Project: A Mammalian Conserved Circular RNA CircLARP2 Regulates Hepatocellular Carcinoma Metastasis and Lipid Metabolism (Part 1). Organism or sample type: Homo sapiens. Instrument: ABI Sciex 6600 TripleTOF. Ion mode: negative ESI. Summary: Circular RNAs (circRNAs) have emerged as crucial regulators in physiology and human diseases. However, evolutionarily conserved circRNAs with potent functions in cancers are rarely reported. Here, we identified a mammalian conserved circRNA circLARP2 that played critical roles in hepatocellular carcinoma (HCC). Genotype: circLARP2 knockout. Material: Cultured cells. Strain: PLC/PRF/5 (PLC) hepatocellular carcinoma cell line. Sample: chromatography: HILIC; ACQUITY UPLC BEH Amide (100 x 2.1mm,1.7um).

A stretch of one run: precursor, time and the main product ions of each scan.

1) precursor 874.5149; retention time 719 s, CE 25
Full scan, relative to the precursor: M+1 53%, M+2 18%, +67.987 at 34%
112.9846: 6
279.9914: 5
281.2496: 41
283.2649: 9
298.0019: 18
411.2079: 16
413.2232: 4
562.2496: 16
564.2645: 28
874.5154: 100

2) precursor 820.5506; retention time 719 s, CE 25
255.2336: 34
269.2496: 100
283.2653: 37
297.2807: 18
303.2338: 23
305.2497: 27
307.2646: 10
357.2812: 12
752.5640: 13
760.5898: 48

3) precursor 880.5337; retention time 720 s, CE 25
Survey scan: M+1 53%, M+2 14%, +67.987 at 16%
112.9849: 9
281.2497: 100
283.2654: 36
301.9498: 6
329.2494: 11
480.3129: 4
744.5576: 65
812.5504: 7
820.6311: 9
834.5164: 8

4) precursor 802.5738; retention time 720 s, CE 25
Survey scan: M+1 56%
253.2178: 18
281.2496: 98
283.2657: 20
311.2747: 17
329.2517: 20
355.2650: 100
464.3188: 26
742.5693: 23
744.5576: 14
802.5823: 37

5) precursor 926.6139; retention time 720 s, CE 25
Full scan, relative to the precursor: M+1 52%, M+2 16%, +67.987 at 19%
112.9849: 100
127.9436: 4
171.8441: 5
259.9454: 5
281.2513: 10
301.8987: 8
419.9921: 6
807.3700: 5
858.5336: 12
865.1983: 5

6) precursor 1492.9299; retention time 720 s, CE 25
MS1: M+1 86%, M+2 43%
87.0080: 43
281.2492: 100
282.2528: 72
283.2639: 44
284.2676: 18
290.0889: 79
744.5624: 18
745.5582: 31
746.5657: 29
1492.9288: 22

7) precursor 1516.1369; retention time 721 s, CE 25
281.2495: 100
282.2516: 5
283.2652: 16
309.2808: 25
744.5579: 21
770.5750: 21

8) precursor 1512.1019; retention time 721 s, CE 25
281.2495: 100
283.2652: 33
480.3123: 3
744.5576: 30

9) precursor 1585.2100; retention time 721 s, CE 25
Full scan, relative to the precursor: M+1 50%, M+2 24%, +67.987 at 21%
281.2496: 100
282.2528: 23
283.2657: 23
284.2684: 5
309.2821: 7
744.5598: 24
745.5640: 19
771.5787: 3
1350.9425: 3

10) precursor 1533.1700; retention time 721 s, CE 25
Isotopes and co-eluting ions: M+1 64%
281.2497: 100
282.2531: 31
283.2653: 32
284.2710: 11
480.3133: 5
744.5574: 27
745.5629: 25
746.5643: 4

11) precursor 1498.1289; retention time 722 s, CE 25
281.2495: 100
281.2828: 8
283.2656: 32
305.2499: 54
307.2672: 5
333.2807: 54
464.3139: 5
705.9592: 5
744.5570: 37
752.5637: 50

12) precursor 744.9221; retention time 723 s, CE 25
281.2496: 100
282.2528: 9
283.2653: 31
480.3115: 4

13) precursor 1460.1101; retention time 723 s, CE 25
255.2344: 4
267.2342: 7
281.2498: 100
283.2649: 18
295.2662: 9
450.3050: 4
480.3111: 4
714.5443: 22
744.5572: 27

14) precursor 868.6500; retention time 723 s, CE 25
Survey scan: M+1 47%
112.9848: 15
124.0325: 6
152.9954: 5
301.9032: 12
331.2656: 100
333.2816: 17
359.2980: 19
483.5753: 7
494.3643: 9
808.6214: 47

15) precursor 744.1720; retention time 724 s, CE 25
281.2495: 100
283.2652: 32
480.3099: 4

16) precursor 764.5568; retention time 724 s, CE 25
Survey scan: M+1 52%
255.2340: 20
259.2448: 7
303.2342: 100
317.2505: 6
331.2663: 7
460.3214: 4
478.3325: 13
704.5612: 8
764.5635: 19

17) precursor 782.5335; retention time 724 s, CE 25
140.0118: 3
267.2336: 4
281.2498: 14
283.2651: 34
295.2652: 3
305.2495: 10
319.2653: 100
333.2823: 4
480.3115: 5
714.5478: 7

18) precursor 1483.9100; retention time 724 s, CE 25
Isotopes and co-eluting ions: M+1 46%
75.8986: 17
87.0078: 44
121.0301: 19
158.0452: 27
281.2501: 85
282.2528: 29
301.9472: 45
306.0867: 100
500.0463: 20
587.2781: 21

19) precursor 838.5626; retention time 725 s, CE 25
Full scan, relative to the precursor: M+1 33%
140.0111: 3
281.2497: 100
309.2426: 3
309.2812: 48
506.3279: 3
770.5739: 33

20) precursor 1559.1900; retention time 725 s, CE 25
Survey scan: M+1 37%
140.0114: 4
281.2496: 100
282.2540: 25
283.2644: 27
284.2691: 7
309.2804: 4
480.3119: 4
544.0530: 3
744.5583: 28
745.5609: 24

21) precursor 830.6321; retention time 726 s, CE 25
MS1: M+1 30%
168.0430: 7
279.2338: 5
281.2496: 56
293.2504: 5
307.2655: 8
321.2810: 100
335.2976: 4
466.3320: 8
770.6146: 67

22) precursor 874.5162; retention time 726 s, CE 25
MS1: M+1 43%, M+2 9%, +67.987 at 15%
112.9847: 6
196.0377: 6
279.9919: 8
281.2493: 37
283.2663: 11
298.0002: 19
411.2082: 23
562.2483: 17
564.2636: 34
874.5167: 100

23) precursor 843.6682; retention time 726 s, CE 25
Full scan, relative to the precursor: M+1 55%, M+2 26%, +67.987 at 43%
78.9581: 7
168.0429: 20
305.2496: 6
306.2525: 5
783.6409: 100

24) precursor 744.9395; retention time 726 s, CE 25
140.0113: 3
281.2496: 100
282.2530: 14
283.2653: 33
284.2688: 4
480.3121: 4

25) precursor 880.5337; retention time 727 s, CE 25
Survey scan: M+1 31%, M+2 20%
112.9848: 9
281.2498: 100
283.2650: 35
329.2491: 5
347.2957: 5
359.2992: 6
744.5590: 62
812.5433: 7
820.6044: 5
834.5305: 11

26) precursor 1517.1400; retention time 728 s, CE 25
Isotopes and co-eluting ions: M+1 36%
281.2495: 100
282.2526: 27
283.2654: 20
284.2685: 5
301.9035: 5
309.2813: 12
744.5583: 22
745.5571: 16
770.5799: 6
771.5643: 9

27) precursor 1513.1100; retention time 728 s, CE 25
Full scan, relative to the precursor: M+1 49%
140.0110: 7
267.2332: 8
281.2495: 100
281.2825: 6
282.2535: 26
283.2652: 31
284.2695: 8
714.5507: 10
744.5558: 23
745.5647: 17

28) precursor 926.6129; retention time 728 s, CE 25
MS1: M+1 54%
112.9850: 100
293.2869: 5
297.1424: 6
316.9532: 5

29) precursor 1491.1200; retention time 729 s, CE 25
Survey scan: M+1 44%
140.0117: 4
281.2495: 100
282.2530: 30
283.2652: 34
284.2686: 12
480.3125: 3
744.5586: 27
745.5638: 30

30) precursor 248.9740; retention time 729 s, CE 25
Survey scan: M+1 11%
112.9848: 3
248.9740: 100

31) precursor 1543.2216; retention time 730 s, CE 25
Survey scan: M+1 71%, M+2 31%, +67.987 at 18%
281.2496: 100
282.2523: 5
283.2655: 32
309.2779: 3
480.3123: 5
744.5583: 45
745.5569: 4

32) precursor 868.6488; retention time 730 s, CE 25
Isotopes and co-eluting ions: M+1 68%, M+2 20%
96.9593: 5
96.9689: 4
112.9847: 7
303.2339: 4
305.2498: 25
331.2656: 100
331.3111: 5
359.2974: 8
494.3642: 7
808.6257: 52

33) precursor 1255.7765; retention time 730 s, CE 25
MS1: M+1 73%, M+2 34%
87.1047: 4
270.1422: 4
703.4538: 4
1255.7747: 100

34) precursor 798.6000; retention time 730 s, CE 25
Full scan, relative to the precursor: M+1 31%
168.0432: 9
253.2182: 4
255.2339: 5
279.2349: 4
281.2495: 40
283.2651: 33
307.2654: 100
309.2802: 16
335.2970: 10
508.3410: 3

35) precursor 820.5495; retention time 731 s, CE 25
255.2338: 25
269.2494: 12
283.2647: 8
297.2816: 9
303.2340: 100
305.2497: 24
337.3124: 41
534.3579: 6
752.5685: 7
760.5897: 18

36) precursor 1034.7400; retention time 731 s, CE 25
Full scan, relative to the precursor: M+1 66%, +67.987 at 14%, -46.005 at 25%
89.0235: 48
101.0237: 44
113.0240: 26
119.0345: 25
143.0348: 22
161.0452: 45
179.0561: 69
301.9525: 13
420.3885: 17
988.7347: 100

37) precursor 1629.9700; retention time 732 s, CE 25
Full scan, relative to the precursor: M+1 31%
87.0080: 42
112.9849: 42
147.3338: 20
150.9408: 19
281.2494: 46
290.0891: 100
411.3028: 21
636.4343: 19
783.6312: 21
798.6034: 25

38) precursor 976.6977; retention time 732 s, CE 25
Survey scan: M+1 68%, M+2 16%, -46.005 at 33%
89.0236: 39
101.0239: 39
113.0238: 19
119.0350: 16
143.0344: 17
161.0454: 19
174.9561: 54
179.0562: 27
606.5815: 19
930.6913: 100

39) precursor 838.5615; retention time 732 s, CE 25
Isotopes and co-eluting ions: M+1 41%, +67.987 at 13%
253.2192: 13
255.2335: 13
281.2496: 100
283.2653: 33
307.2655: 88
309.2803: 55
335.2959: 32
737.7067: 5
770.5740: 84
838.5729: 6

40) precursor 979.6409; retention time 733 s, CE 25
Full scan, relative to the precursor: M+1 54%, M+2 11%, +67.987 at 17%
112.9849: 100
180.9729: 8
783.6419: 10

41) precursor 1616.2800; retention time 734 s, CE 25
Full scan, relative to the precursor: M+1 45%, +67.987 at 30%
78.9580: 8
168.0422: 13
281.2496: 24
282.2556: 6
309.2809: 7
756.5932: 9
757.6189: 31
758.6152: 6
783.6423: 100
784.6429: 91

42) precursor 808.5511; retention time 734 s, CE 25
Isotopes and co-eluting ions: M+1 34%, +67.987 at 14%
281.2491: 32
303.2340: 9
307.2651: 10
309.2809: 6
321.2811: 100
331.2658: 23
436.2862: 8
740.5637: 37
756.5991: 10
758.6207: 10

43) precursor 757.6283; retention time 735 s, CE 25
78.9582: 10
168.0428: 26
281.2496: 100
282.2529: 69
309.2810: 14
310.2843: 11
475.3407: 3
492.3477: 5
493.3515: 7
757.6194: 92

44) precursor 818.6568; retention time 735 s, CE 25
78.9581: 5
168.0428: 13
255.2338: 15
281.2495: 49
282.2530: 44
283.2562: 16
309.2808: 15
310.2845: 6
757.6089: 5
758.6194: 100

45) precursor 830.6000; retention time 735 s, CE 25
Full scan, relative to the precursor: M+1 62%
279.2346: 4
281.2496: 100
293.2495: 28
307.2654: 12
321.2811: 18
506.3260: 4
770.6002: 44

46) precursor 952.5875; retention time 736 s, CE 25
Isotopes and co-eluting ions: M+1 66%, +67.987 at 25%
112.9850: 100
180.9727: 11
408.9537: 3
461.0754: 3

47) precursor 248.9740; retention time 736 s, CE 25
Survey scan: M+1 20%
112.9849: 7
187.9397: 1
248.9740: 100

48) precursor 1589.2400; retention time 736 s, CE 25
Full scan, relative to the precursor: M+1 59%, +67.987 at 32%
168.0434: 9
281.2496: 100
282.2529: 20
309.2815: 11
338.1006: 4
400.9236: 4
492.3475: 7
756.5981: 46
757.6157: 100
898.9327: 6

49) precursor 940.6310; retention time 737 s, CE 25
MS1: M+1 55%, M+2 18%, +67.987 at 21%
76.0978: 5
112.9849: 100
125.1226: 5
137.8421: 5
156.1950: 5
564.7432: 5
905.3250: 5

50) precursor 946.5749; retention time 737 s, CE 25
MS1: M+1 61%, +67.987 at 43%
146.9607: 28
174.9560: 100
236.2917: 4
367.1007: 4
419.3671: 4
566.8486: 4

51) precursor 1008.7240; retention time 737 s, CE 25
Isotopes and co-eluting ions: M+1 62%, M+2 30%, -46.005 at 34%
101.0237: 42
112.9850: 100
113.0232: 29
161.0451: 30
217.8097: 33
245.2245: 24
268.1714: 29
503.3516: 26
962.7226: 50
966.6745: 27

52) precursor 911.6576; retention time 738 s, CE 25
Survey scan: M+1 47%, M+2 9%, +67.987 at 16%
112.9849: 100
281.2510: 6
283.2653: 5
305.2511: 9
306.2545: 6
333.2812: 7
359.2969: 6
360.3007: 8
783.6425: 11
851.6422: 16

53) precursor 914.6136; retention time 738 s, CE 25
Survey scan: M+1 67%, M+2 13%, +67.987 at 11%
112.9849: 100
140.0753: 3
331.2660: 10
339.9446: 3
343.2668: 4
433.7211: 4
547.4844: 4
572.8637: 4
778.5839: 5

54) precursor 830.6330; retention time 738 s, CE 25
78.9580: 3
168.0433: 5
279.2352: 5
281.2495: 100
293.2498: 42
307.2649: 16
321.2816: 15
506.3315: 4
743.5601: 4
770.5981: 50

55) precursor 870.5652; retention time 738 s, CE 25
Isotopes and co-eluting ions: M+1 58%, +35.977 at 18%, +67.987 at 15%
78.9582: 7
89.0238: 4
96.9594: 6
168.0430: 18
283.2435: 25
321.2834: 5
327.2345: 64
492.3464: 18
802.5809: 34
810.6603: 100

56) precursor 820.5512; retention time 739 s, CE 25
255.2340: 33
256.2371: 20
281.2497: 17
303.2342: 16
305.2498: 100
309.2807: 31
310.2845: 38
311.2884: 18
752.5645: 27
760.6168: 78

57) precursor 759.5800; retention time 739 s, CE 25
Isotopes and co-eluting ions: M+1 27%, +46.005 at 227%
168.0429: 12
255.2337: 60
256.2372: 30
281.2496: 100
282.2527: 83
283.2581: 11
297.2809: 20
298.2844: 16
309.2809: 83
310.2845: 72

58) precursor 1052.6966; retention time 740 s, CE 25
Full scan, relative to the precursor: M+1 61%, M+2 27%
202.9741: 2
250.9848: 2
349.3945: 2
403.8688: 2
489.6975: 2
650.9003: 2
879.0074: 2
963.7368: 2
969.2831: 2
1052.6963: 100

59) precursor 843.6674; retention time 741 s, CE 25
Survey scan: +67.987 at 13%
78.9582: 7
168.0430: 19
309.2805: 6
310.2844: 4
335.2970: 7
336.3007: 6
783.6400: 100

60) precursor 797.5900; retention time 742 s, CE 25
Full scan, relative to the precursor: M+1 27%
78.9582: 38
168.0430: 100
281.2503: 70
282.2511: 40
307.2643: 38
308.2695: 31
333.2828: 44
334.2850: 32
335.2963: 97
336.3008: 78

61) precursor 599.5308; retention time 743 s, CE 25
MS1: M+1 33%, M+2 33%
102.9989: 86
236.2339: 75
251.0506: 95
346.1104: 100
346.1625: 85

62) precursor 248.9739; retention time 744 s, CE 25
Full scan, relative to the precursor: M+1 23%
112.9851: 4
248.9740: 100

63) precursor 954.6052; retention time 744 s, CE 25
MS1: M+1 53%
82.3264: 4
87.2663: 4
93.7775: 4
97.2437: 4
112.9849: 100
172.3913: 4
180.9729: 7
195.2604: 4
213.5330: 15

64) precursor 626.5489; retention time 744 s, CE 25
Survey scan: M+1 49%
242.7504: 78
242.9154: 87
255.2368: 80
537.1219: 100

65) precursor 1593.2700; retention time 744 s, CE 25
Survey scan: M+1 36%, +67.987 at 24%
153.4155: 9
255.2340: 15
281.2496: 100
282.2540: 28
309.2812: 15
494.3659: 9
758.6104: 74
759.6112: 60
784.6463: 16
959.6086: 8

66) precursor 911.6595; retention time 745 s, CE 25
112.9850: 100
301.9506: 5
315.6960: 3
783.6318: 9
851.6349: 7

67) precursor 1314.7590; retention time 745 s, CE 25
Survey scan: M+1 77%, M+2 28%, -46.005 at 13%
112.9849: 100
122.9056: 28
186.0553: 27
217.8031: 25
263.0027: 24
309.7070: 27
323.3787: 23
500.0706: 27
1132.7892: 42

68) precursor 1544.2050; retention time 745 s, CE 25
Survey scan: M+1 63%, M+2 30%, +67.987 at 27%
196.0393: 3
244.2128: 3
281.2509: 6
283.2648: 31
307.2653: 100
308.2696: 4
480.3125: 6
770.5737: 40
771.5801: 5

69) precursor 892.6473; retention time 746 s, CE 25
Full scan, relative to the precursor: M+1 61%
83.9193: 11
147.0576: 11
303.2358: 21
327.2340: 24
329.2521: 100
357.2822: 17
420.1013: 14
832.6260: 74
840.7781: 16

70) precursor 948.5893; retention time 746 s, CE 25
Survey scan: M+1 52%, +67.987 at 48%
146.9610: 31
174.9559: 100
232.8773: 5
301.9449: 7
333.2383: 5
411.4319: 5
592.6213: 4
805.0645: 4

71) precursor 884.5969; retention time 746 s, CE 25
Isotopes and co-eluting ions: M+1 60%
112.9850: 100
279.2326: 10
281.2495: 24
283.2658: 22
305.2507: 13
307.2649: 26
333.2809: 22
335.2968: 20
419.6578: 11
824.6254: 36

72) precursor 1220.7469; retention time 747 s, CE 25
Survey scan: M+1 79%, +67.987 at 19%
89.0237: 32
101.0237: 34
112.9850: 100
161.0457: 23
179.0564: 17
301.8976: 17
971.7169: 18
1106.7556: 59
1128.7445: 22
1174.8032: 41

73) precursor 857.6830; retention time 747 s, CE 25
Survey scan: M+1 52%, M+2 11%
78.9582: 10
168.0432: 21
281.2507: 6
306.2531: 4
307.2675: 4
319.2668: 6
320.2687: 5
797.6561: 100
797.8248: 6
811.6564: 4

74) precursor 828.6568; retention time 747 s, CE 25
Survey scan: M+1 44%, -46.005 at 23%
89.0236: 43
101.0239: 30
281.2502: 53
283.2657: 33
307.2641: 100
327.2353: 35
620.5965: 68
768.5801: 28
770.5738: 29
782.6512: 53

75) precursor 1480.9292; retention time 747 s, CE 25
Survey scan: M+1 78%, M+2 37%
87.0079: 56
168.2129: 19
171.1712: 19
285.2450: 18
290.0897: 100
301.9496: 32
386.9903: 21
524.2847: 20
1480.9332: 36

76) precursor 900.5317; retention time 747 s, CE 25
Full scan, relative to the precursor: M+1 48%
112.9850: 44
298.0032: 21
307.2653: 29
327.2348: 31
365.3453: 35
437.2239: 23
564.2665: 31
588.2631: 20
590.4196: 13
900.5286: 100

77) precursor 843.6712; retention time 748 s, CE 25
78.9582: 5
168.0429: 19
307.2657: 7
308.2691: 5
335.2968: 22
336.3004: 21
783.6385: 100

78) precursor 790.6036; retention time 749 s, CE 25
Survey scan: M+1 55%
253.2187: 8
255.2338: 100
267.2333: 7
281.2496: 74
283.2649: 10
285.2614: 6
301.2198: 9
329.2505: 14
492.3490: 7
730.5773: 73

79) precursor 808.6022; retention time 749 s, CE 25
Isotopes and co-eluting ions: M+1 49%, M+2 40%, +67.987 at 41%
259.2449: 6
281.2497: 86
293.2494: 30
303.2342: 100
307.2654: 10
335.2970: 83
494.3645: 7
522.3950: 9
740.5667: 14
758.6086: 32

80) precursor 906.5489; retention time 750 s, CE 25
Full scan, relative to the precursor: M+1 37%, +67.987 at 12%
112.9849: 13
255.2330: 12
283.2657: 27
301.9011: 19
307.2654: 100
770.5775: 52

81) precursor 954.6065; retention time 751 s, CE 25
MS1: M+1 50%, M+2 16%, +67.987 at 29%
112.9849: 100
180.9732: 8
498.8170: 3

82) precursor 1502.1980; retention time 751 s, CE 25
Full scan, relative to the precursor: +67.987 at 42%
255.2328: 17
281.2494: 38
283.2662: 5
301.9519: 5
309.2810: 100
310.2851: 5
436.2854: 5
464.3152: 3
702.5480: 7
728.5639: 49

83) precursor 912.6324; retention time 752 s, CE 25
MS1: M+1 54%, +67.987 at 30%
112.9849: 100

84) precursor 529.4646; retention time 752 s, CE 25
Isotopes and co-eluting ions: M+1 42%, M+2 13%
158.2326: 2
209.6795: 2
316.1547: 2
419.4667: 3
529.4641: 100

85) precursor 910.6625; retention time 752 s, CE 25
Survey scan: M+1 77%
112.9848: 80
115.9197: 10
217.8049: 10
281.2508: 10
305.2495: 100
331.2653: 16
337.3133: 38
727.6279: 8
842.5425: 31
850.6398: 43

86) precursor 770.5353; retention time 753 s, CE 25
140.0112: 3
255.2338: 34
281.2502: 12
283.2653: 30
307.2654: 100
309.2817: 5
480.3103: 5
702.5467: 12

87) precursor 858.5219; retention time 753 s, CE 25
78.9581: 8
168.0429: 18
281.2496: 23
309.2814: 15
439.2390: 5
520.2360: 9
548.2700: 7
797.6572: 4
798.6619: 100
858.5213: 40

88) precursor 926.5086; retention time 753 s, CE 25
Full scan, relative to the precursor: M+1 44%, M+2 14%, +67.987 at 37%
112.9850: 85
174.9556: 28
281.2498: 12
309.2817: 12
411.2119: 7
520.2383: 16
548.2726: 14
798.6586: 7
826.1708: 6
858.5195: 100

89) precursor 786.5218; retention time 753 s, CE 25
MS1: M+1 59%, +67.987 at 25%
168.0435: 19
255.2335: 21
281.2498: 100
282.2538: 15
309.2804: 70
310.2841: 15
335.2969: 52
336.3006: 73
337.3038: 43
728.5617: 34

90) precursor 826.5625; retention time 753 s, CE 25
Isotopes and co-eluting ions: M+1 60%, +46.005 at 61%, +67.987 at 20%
89.0236: 100
101.0237: 62
113.0238: 37
119.0343: 67
281.2498: 83
283.2664: 26
295.2654: 78
420.3846: 55
664.6288: 47
758.5714: 50

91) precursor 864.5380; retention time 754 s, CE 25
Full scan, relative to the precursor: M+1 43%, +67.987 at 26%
112.9852: 7
281.2497: 100
283.2654: 9
309.2812: 79
333.2823: 23
436.2856: 4
464.3157: 7
728.5632: 93
796.5726: 20
818.5291: 5

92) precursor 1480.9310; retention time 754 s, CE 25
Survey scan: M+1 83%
87.0081: 24
100.0395: 7
281.2498: 100
282.2542: 29
290.0895: 58
309.2809: 75
310.2841: 24
728.5585: 29
729.5685: 31
1480.9510: 10

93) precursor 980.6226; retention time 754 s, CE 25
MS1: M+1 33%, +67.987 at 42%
112.9850: 100
148.9339: 7
168.1237: 7
180.9733: 14
285.7161: 8
512.5558: 8
885.5212: 9
890.4027: 9

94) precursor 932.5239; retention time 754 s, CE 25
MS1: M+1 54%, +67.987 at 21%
89.1172: 10
112.9852: 38
201.9933: 11
207.9036: 12
281.2492: 100
289.1414: 10
309.2812: 40
333.2791: 16
728.5622: 93
796.5649: 21

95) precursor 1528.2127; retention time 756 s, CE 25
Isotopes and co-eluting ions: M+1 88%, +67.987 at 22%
281.2496: 100
282.2532: 4
309.2812: 25
464.3169: 7
728.5636: 48
729.5629: 4

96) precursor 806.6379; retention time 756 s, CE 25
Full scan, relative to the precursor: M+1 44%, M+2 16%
255.2341: 24
269.2497: 100
281.2503: 7
282.2542: 5
283.2603: 6
357.2815: 62
358.2854: 5
466.3322: 7
494.3647: 8
746.6101: 49

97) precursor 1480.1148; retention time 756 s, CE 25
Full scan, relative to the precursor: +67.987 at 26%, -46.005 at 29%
281.2497: 100
290.0918: 4
309.2809: 21
446.3052: 4
464.3176: 6
728.5634: 33
1480.0948: 3

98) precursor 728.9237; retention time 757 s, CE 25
281.2495: 100
282.2529: 11
309.2810: 12
464.3164: 7

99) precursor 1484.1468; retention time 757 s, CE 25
281.2495: 100
282.2533: 10
309.2814: 74
464.3203: 8
671.0610: 5
728.5628: 31
754.5751: 37
770.2356: 4
851.8106: 5
1082.9663: 5

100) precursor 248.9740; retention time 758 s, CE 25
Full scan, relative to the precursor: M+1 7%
112.9852: 3
174.8730: 1
248.9740: 100

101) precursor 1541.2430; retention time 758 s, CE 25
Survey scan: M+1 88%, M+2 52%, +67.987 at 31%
281.2496: 100
309.2816: 9
464.3174: 7
728.5635: 46

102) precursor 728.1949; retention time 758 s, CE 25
281.2495: 100
309.2812: 8
446.3062: 3
464.3167: 8

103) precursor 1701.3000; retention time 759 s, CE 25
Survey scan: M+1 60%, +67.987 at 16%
281.2496: 100
282.2529: 24
309.2810: 7
464.3160: 7
728.5630: 41
729.5659: 29

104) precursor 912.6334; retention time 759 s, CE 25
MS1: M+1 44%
112.9848: 100
127.1187: 7
152.0007: 7
185.8981: 8
216.9324: 7
272.9276: 8
301.9037: 15
542.0947: 8
786.9380: 7

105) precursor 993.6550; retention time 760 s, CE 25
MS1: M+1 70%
112.9849: 100
180.9725: 9
628.4817: 4
677.6505: 3
797.6551: 11

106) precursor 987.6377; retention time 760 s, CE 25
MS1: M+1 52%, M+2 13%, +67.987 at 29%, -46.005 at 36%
118.9656: 4
146.9607: 25
174.9559: 100
301.9485: 3

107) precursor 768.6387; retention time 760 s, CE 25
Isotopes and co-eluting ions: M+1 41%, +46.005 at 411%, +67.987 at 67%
89.0236: 72
101.0236: 73
113.0240: 27
119.0345: 39
281.2491: 25
305.2516: 60
309.2782: 23
320.2686: 26
606.5848: 100
768.6300: 50

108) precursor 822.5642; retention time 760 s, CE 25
281.2505: 44
283.2653: 34
301.9049: 19
305.2505: 52
309.2816: 100
335.2987: 27
337.3133: 19
359.2976: 97
523.0811: 16
754.5793: 60

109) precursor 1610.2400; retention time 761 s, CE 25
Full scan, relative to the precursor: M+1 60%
78.9584: 11
168.0435: 14
281.2493: 100
282.2530: 26
336.6420: 9
382.6227: 7
728.5606: 47
729.5666: 42
796.5580: 11
797.6653: 62

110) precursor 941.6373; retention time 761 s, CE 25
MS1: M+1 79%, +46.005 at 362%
128.9588: 36
168.0428: 19
301.9466: 23
424.2775: 18
797.6622: 100

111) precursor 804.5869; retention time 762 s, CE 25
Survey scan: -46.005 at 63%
255.2338: 55
281.2496: 100
285.2607: 7
301.9026: 10
303.2330: 17
329.2499: 79
357.2816: 19
492.3517: 10
744.5598: 38
804.5937: 28

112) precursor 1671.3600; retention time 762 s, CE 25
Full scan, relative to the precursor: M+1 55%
78.9582: 10
168.0429: 14
797.6573: 100
798.6610: 97

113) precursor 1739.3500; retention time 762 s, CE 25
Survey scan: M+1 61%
78.9583: 3
112.9849: 100
797.6547: 23
798.6606: 23

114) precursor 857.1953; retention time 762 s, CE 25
78.9582: 5
168.0428: 18
797.6570: 100

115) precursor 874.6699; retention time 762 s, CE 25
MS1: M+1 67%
125.0408: 22
127.9118: 22
266.0700: 22
667.6277: 27
696.1528: 23
797.6549: 100
874.6622: 45

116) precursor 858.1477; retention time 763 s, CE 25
78.9582: 15
168.0429: 36
797.6573: 100
798.6611: 55

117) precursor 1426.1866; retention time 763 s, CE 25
79.0186: 15
80.2206: 15
112.6335: 19
127.3753: 18
146.6794: 19
606.0526: 20
797.6539: 100

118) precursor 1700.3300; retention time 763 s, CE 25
78.9581: 11
168.0422: 16
281.2501: 52
309.2805: 11
335.2963: 8
728.5579: 21
797.6568: 100
798.6612: 89
826.6345: 7
827.6465: 8
